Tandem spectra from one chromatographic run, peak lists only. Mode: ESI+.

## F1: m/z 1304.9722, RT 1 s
   peak_mz         RA
---------------------
  683.9518        192
  685.9555         66
  701.9631        999
  702.9661        134
  703.9618        410
  704.9601         68
  711.9556        179
  713.9514         84
 1304.9708        199

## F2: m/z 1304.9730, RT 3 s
   peak_mz         RA
---------------------
  683.9543        260
  685.9500        107
  701.9612        999
  702.9696        119
  703.9607        465
  704.9612         49
  711.9566        235
  713.9500         93
 1304.9686        218

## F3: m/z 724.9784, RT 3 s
   peak_mz         RA
---------------------
  582.0046         73
  583.0210         57
  602.0204         55
  637.9516         57
  663.9540        113
  681.9516         53
  683.9492        271
  684.9561         65
  685.9432         67
  701.9580        999
  702.9677        134
  703.9617        541
  711.9581        214
  713.9658         85
  724.9686         73

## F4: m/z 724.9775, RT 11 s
   peak_mz         RA
---------------------
  562.0002         52
  582.0131        165
  599.9261         57
  602.0242         99
  661.9532         53
  681.9504        200
  683.9484        181
  701.8930         67
  701.9617        999
  702.9716        204
  703.9556        445
  704.9680         53
  711.9541        218
  713.9622         84

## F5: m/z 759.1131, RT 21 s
   peak_mz         RA
---------------------
  121.0650        363
  122.0686         46
  138.0912        171
  622.0276        999
  623.0299        137

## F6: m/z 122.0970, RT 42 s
   peak_mz         RA
---------------------
   77.0394        549
   79.0548        387
   95.0506        174
  103.0549        504
  104.0610        119
  105.0454        289
  105.0703        999
  106.0746         71

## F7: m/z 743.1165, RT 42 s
   peak_mz         RA
---------------------
  105.0708        153
  122.0975        159
  622.0302        999
  623.0339        126
  644.0106         89

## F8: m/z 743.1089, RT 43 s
   peak_mz         RA
---------------------
  105.0710        157
  122.0965        131
  540.0135         59
  622.0297        999
  623.0360        157
  644.0096        409
  645.0112         44

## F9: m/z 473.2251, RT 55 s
   peak_mz         RA
---------------------
  116.0707        133
  166.0569         63
  173.0572         52
  185.1279         78
  187.1418         85
  195.0777        774
  196.0802        127
  223.0722        999
  224.0792         58
  232.1421         93
  294.1433        102
  322.1441         88

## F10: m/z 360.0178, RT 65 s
   peak_mz         RA
---------------------
   86.0983         62
  129.1023         89
  136.0631         64
  188.9807         48
  190.9803         41
  197.9833        155
  198.9703         41
  199.9810         43
  209.1039         45
  215.9945        999
  216.9987        122
  217.9933        335
  225.9911        244
  227.9881        151
  360.0179        954

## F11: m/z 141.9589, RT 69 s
   peak_mz         RA
---------------------
   62.9322        125
   77.0415         78
   84.9634         97
   91.0556        410
  115.0547        999
  116.0578        183
  117.0599        706
  118.0652         94
  121.9678        395
  127.0538        313
  128.0610        160

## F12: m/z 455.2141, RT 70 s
   peak_mz         RA
---------------------
  116.0709         65
  195.0767        593
  196.0792         58
  223.0720        999
  224.0742        142
  294.1431         89

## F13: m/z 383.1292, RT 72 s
   peak_mz         RA
---------------------
  159.0909         74
  221.0135        453
  222.0173         54
  223.0286        999
  224.0315        170
  225.0278        403
  239.0233        176
  241.0385        199
  243.0389         91

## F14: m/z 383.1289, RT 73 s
   peak_mz         RA
---------------------
  130.0644         45
  159.0928        100
  221.0133        473
  223.0283        999
  224.0313        141
  225.0270        384
  239.0247        184
  240.0259         42
  241.0380        244
  243.0360         64

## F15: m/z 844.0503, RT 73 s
   peak_mz         RA
---------------------
  221.0141         79
  223.0301        999
  224.0326        148
  225.0272        325
  239.0192         43
  241.0379        256
  243.0392         52

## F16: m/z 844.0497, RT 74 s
   peak_mz         RA
---------------------
  221.0140         95
  223.0287        999
  224.0305        141
  225.0272        382
  239.0244         51
  241.0395        143
  243.0370         64

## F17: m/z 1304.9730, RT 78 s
   peak_mz         RA
---------------------
  683.9406        139
  684.9598         54
  685.9511         84
  701.9594        999
  702.9595        144
  703.9573        323
  704.9595         53
  711.9633        276
  712.9716         41
  713.9686         63
 1304.9751        156

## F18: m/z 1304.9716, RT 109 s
   peak_mz         RA
---------------------
  683.9489        176
  685.9482         83
  701.9627        999
  702.9703        106
  703.9571        460
  704.9500         59
  711.9549        208
  713.9548         92
 1304.9822        158

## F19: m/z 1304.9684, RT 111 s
   peak_mz         RA
---------------------
  683.9469        224
  685.9489         97
  701.9631        999
  702.9578        127
  703.9598        460
  704.9678         63
  711.9559        202
  713.9657        108
 1304.9829        181

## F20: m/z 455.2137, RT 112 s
   peak_mz         RA
---------------------
  116.0690         70
  136.0779         43
  195.0756        632
  196.0795         88
  223.0714        999
  224.0739        150
  232.1430         65
  294.1471        174
  322.1386         92

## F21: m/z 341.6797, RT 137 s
   peak_mz         RA
---------------------
   84.0844         68
   86.0977        209
  110.0722        999
  118.9466         48
  120.0802        148
  136.0887         52
  136.9540         47
  141.1020        131
  173.0923         51
  207.0888         49
  207.1146         58
  232.8817         47
  249.0986        140
  252.1087        171
  261.1022         77
  306.1168         90
  324.1281        163

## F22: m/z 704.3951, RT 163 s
   peak_mz         RA
---------------------
  131.1178         69
  207.1125         63
  242.1535         72
  260.0889         75
  273.1524         61
  345.1907        359
  346.1955         95
  373.1885        999
  374.1921        180
  444.2612        698
  445.2679        244
  472.2529        838
  473.2590        246
  490.2650        179
  571.3256        530
  572.3257        142
  589.3339        183
  644.0096         84

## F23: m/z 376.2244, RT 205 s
   peak_mz         RA
---------------------
   70.0669         59
   72.0829        263
   86.0978        811
   87.1004         56
  115.9589         50
  120.0815        999
  159.0931         56
  166.0863        194
  172.1195         48
  176.0177         50
  181.1028         48
  185.1668        766
  186.1672         70
  213.1599        161
  233.1611        113
  235.1086         48
  263.1408         80
  279.1736        147

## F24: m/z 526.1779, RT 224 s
   peak_mz         RA
---------------------
  271.0562         55
  324.9792         78
  342.9901        108
  360.9995        165
  366.0060        108
  369.1772         83
  376.9945         73
  382.0021         65
  384.0163        163
  387.1856         80
  400.0168         70
  405.1999         86
  445.9604         72
  485.1519        553
  486.1546        168
  503.1614        999
  504.1670        330
  505.1651        105

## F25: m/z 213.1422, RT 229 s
   peak_mz         RA
---------------------
   84.9601         88
   90.9027         90
   92.9009         60
   95.0077        240
  111.0380        541
  112.0363         44
  113.0168        275
  127.0331        122
  129.0476        999
  131.0279        244
  131.9306        100
  145.0437        296
  146.0423         45
  177.0867         60
  179.0990        106
  195.1309        166
  197.1097        118
  213.1400        134

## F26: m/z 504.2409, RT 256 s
   peak_mz         RA
---------------------
  307.1198         41
  393.1521         90
  405.1556         73
  407.1697        306
  408.1761         46
  409.1812        999
  410.1845        233
  411.1795         44
  425.1848        181
  427.1927        803
  428.1944        266
  429.2324         67
  445.2029        418
  446.2080        119
  463.2077         94

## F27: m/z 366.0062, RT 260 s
   peak_mz         RA
---------------------
  324.9800        132
  342.9904        709
  343.9946        101
  352.9856        107
  356.9712        217
  357.9715         59
  359.0054         84
  361.0001        999
  362.0051        168
  363.0042         50

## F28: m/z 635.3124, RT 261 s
   peak_mz         RA
---------------------
  271.0601        510
  272.0674         49
  337.1204         47
  342.9911         98
  345.0326         52
  356.9690         85
  361.0014        152
  363.0403         88
  593.0428         68
  595.0358        999
  596.0416        360
  597.0298         65

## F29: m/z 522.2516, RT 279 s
   peak_mz         RA
---------------------
  148.0031        152
  271.2059         89
  407.1657        211
  409.1823        422
  410.1874        149
  425.1808        162
  426.1889         90
  427.1920        999
  428.1977        281
  429.2284        110
  443.1939        109
  445.2038        761
  446.2020        145
  447.2423        246
  459.1848        113
  465.2477        335
  483.2637        255
  502.2574        212

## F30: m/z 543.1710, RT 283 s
   peak_mz         RA
---------------------
  355.2659        166
  356.2657         77
  393.2065         69
  405.1568         75
  407.1664        200
  409.1832        999
  410.1877        323
  411.1875         76
  425.1846         68
  427.1954        504
  428.2007        107
  445.2040        222
  463.2100         62
  507.1486         67
  508.3541        100
  525.1619         62
  526.3671        168
  527.1986        199

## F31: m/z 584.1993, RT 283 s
   peak_mz         RA
---------------------
  355.2644         87
  407.1706        134
  408.1837         41
  409.1837        999
  410.1870        280
  411.1865         74
  425.1861         57
  427.1941        424
  428.1978        111
  429.1958         58
  445.2013        118
  507.1512         82
  525.1581        132
  526.1623         41
  527.1953         91
  543.1740        183
  544.1750         44
  545.2124         43

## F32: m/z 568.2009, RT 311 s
   peak_mz         RA
---------------------
  395.2234         56
  409.1866        122
  410.1914         85
  411.1992        999
  412.2007        312
  413.2049         70
  429.2093        404
  430.2135        136
  447.1308         80
  447.2194         78
  448.1380         47
  493.1958         82
  509.1657        132
  510.1729         86
  511.2045         61
  527.1768         89
  545.1882         53

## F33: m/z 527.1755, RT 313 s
   peak_mz         RA
---------------------
  395.2222         50
  409.1888        153
  410.1922         59
  411.1977        999
  412.2016        259
  413.2365         78
  429.2101        340
  430.2105         98
  509.1672         78
  511.2009         74

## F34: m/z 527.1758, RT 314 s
   peak_mz         RA
---------------------
  395.2254         61
  409.1881        120
  410.1937         41
  411.1990        999
  412.1992        259
  413.2040         64
  413.2357        101
  427.2082         45
  429.2095        374
  430.2122        101
  493.1933         52
  511.2056         82

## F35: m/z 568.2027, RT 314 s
   peak_mz         RA
---------------------
  409.1880        104
  410.1899         44
  411.1988        999
  412.2015        323
  413.1996         51
  427.2094         51
  429.2098        400
  430.2114        130
  447.2163         49
  509.1642        161
  510.1710         47
  511.2062         49
  527.1747        103
  529.2139         53
  545.1865         58

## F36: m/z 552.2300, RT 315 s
   peak_mz         RA
---------------------
  357.2782         96
  395.2263        707
  396.2290        149
  413.2359        999
  414.2398        277
  431.2489        312
  432.2497         90
  449.2459         87
  493.1908        747
  494.1950        223
  495.1913        120
  511.2051        816
  512.2085        254
  513.2068         70
  529.2144        635
  530.2155        264
  531.2144         97
  547.2273        206

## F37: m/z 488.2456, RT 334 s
   peak_mz         RA
---------------------
  307.1131         47
  335.1462         54
  337.1634         48
  393.1514         46
  395.1676        111
  407.1675         72
  409.1915        197
  410.2002         52
  411.2000        999
  412.2020        277
  427.2021         98
  428.2108         65
  429.2078        879
  430.2119        295
  431.2465         69
  447.2178        142
  448.2236         65
  465.2255         63

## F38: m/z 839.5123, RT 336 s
   peak_mz         RA
---------------------
  409.1975         85
  410.1957         50
  411.1980        999
  412.2018        313
  413.2020         65
  429.2094        609
  430.2125        176
  431.2123         42
  443.1881         68
  447.2178        114
  785.4843         73
  786.4799         41
  803.4887        122
  804.4961         69
  821.5004        268
  822.5042        160
  823.5066         51
  839.5134        542

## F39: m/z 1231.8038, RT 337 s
   peak_mz         RA
---------------------
  411.1986        117
  429.2101         66
  821.5019        115
  822.5038         63
  837.5021        163
  838.5089        131
  839.5123        999
  840.5148        559
  841.5170        198
  842.5193         48

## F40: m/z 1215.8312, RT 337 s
   peak_mz         RA
---------------------
  819.5067         43
  820.5092         47
  821.5231        651
  822.5278        323
  823.5383        999
  824.5424        469
  825.5457        148

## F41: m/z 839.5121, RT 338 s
   peak_mz         RA
---------------------
  409.1859         89
  411.1985        999
  412.2040        275
  427.1978        114
  429.2099        495
  430.2136        163
  443.1904         95
  445.2070        193
  447.2166         87
  463.2139        119
  801.4800        165
  803.4902        109
  819.4826        257
  820.4915        166
  821.4974        174
  836.4853        123
  837.4962        977
  839.5084        508

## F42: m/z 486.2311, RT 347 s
   peak_mz         RA
---------------------
  361.1611         58
  364.1625         55
  407.1662        139
  409.1824        158
  411.1923         61
  423.1578        140
  424.1613         75
  425.1882        190
  426.1972         59
  427.1950        657
  428.1984        210
  441.1701        108
  443.2027        166
  444.1885         90
  445.2028        999
  446.2060        313
  447.2124         87
  463.2181        308

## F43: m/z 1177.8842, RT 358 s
   peak_mz         RA
---------------------
  339.2687         84
  357.2796        999
  358.2826        370
  359.2858         46
  375.2897        271
  376.2929         74
  767.5820         47
  785.5926        240
  786.5958        130

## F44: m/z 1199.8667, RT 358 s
   peak_mz         RA
---------------------
  415.2826        999
  416.2862        265
  417.2887         41
  433.2934        131
  807.5741        212
  808.5776        110

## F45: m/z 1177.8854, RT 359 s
   peak_mz         RA
---------------------
  339.2688        101
  357.2796        999
  358.2827        405
  359.2856         52
  375.2897        268
  376.2932         71
  767.5825         42
  785.5928        213
  786.5963        118

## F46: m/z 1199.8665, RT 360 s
   peak_mz         RA
---------------------
  413.2667        252
  414.2708         74
  415.2824        999
  416.2859        254
  417.2882         41
  433.2927        134
  807.5737        172
  808.5765         95

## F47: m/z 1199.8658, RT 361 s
   peak_mz         RA
---------------------
  413.2663        789
  414.2690        226
  415.2827        999
  416.2859        294
  417.2876         61
  433.2945        148
  434.2959         51
  805.5553         41
  807.5687        123
  808.5766         89

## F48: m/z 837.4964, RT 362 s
   peak_mz         RA
---------------------
  411.1972        131
  429.2135         54
  443.2094         91
  444.2090         40
  445.2051        999
  446.2067        325
  447.2093         95
  463.2141        145
  835.4794         82
  837.4963        153

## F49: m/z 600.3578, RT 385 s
   peak_mz         RA
---------------------
  559.3304        194
  560.3314         98
  577.3425        999
  578.3447        324
  579.3459         69
  595.3504        378
  596.3551         82
  597.3549         46

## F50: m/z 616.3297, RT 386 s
   peak_mz         RA
---------------------
  161.1330         62
  191.1806         51
  201.1638         56
  203.1790         72
  421.3498         57
  439.3598         69
  539.2816         67
  540.0080        103
  557.2944        150
  558.3015         63
  559.3287         56
  573.3090         68
  575.3023        999
  576.3068        354
  577.3378        132
  593.3148        384
  594.3159        138
  595.3158        108

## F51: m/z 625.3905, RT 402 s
   peak_mz         RA
---------------------
  477.9883         53
  540.0069        143
  622.0293        999
  623.0317        266
  625.3945         50

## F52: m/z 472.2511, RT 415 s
   peak_mz         RA
---------------------
  337.1625         79
  397.1844         98
  398.1815         63
  407.1606         53
  411.1988        204
  412.2146         87
  413.2143        999
  414.2171        298
  415.1937         71
  415.2335         57
  429.1724         66
  429.2149        147
  431.2255        601
  432.2289        186
  449.2348        335
  450.2376         94
  467.2454        276
  468.2403         87

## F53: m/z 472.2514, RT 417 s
   peak_mz         RA
---------------------
  135.1200         63
  350.1793         97
  375.1413         67
  397.1788         77
  397.2437         64
  409.1875        103
  411.2047        157
  412.2007         97
  413.2115        999
  414.2173        261
  415.2039         62
  429.2217         74
  431.2227        475
  432.2238        176
  433.2314         88
  449.2328        300
  450.2442         96
  467.2462        143

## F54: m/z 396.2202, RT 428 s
   peak_mz         RA
---------------------
  115.9622         64
  179.0516         44
  189.0053         48
  251.0755         44
  257.0831         51
  271.1026         47
  333.1519        182
  335.1656        553
  336.1732        118
  337.1813        893
  338.1848        162
  339.2204         49
  351.1603         56
  353.1769        257
  354.1793         59
  355.1936        999
  356.1969        203
  357.2011         46

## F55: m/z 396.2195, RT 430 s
   peak_mz         RA
---------------------
  115.9586         89
  133.9695         61
  151.0207         52
  165.0385         86
  179.0534         56
  185.0155         54
  265.0865         50
  285.1289         50
  333.1519        152
  335.1681        512
  336.1702        200
  337.1817        720
  338.1856        128
  351.1776         53
  353.1823        219
  354.1819         58
  355.1918        999
  356.1944        206

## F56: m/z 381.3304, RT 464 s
   peak_mz         RA
---------------------
   95.0072         26
  111.0385        142
  113.0166         43
  127.0326         81
  129.0484        255
  130.0475         29
  131.0289         45
  145.0426        153
  146.0439         14
  151.0715         13
  345.2700         24
  347.2866         66
  348.2921         20
  363.3197        135
  364.3206         53
  365.3000         83
  366.3034         30
  381.3300        999

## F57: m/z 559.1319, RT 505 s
   peak_mz         RA
---------------------
   73.0488         21
  223.0638         78
  224.0642         46
  225.0566         82
  227.0413         27
  267.0059         21
  268.9954         30
  281.0532         31
  285.0136         27
  287.0066         41
  299.0616         35
  300.0623         22
  301.0595         62
  355.0695         44
  356.0710         43
  357.0679         92
  358.0639         22
  559.1316        999

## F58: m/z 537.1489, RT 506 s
   peak_mz         RA
---------------------
   73.0481        230
  207.0338        146
  223.0635        595
  224.0646        154
  225.0442        377
  266.9981        306
  268.0015        106
  270.9814         75
  281.0520        210
  282.2776         81
  285.0099        710
  286.0089        158
  299.0626        356
  300.0641        163
  355.0699        999
  356.0689        484
  357.0683        219
  371.1015        169

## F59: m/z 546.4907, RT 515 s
   peak_mz         RA
---------------------
  298.3532        161
  528.4773        218
  546.4846        999

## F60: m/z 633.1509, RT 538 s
   peak_mz         RA
---------------------
  223.0643         68
  225.0611         60
  283.0508         35
  285.0072         49
  286.0092         40
  287.0072         38
  299.0609         36
  300.0641         30
  301.0587         50
  343.0178         27
  355.0719        110
  356.0712         87
  357.0675        204
  358.0686         65
  361.0248         29
  373.0996         54
  431.0927         27
  633.1503        999

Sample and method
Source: Acinonyx jubatus
Mass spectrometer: maXis
This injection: material: feces; treatment: beef-only diet; extract: 50% methanol; method: C18 UHPLC, maXis Q-TOF, positive mode
Project: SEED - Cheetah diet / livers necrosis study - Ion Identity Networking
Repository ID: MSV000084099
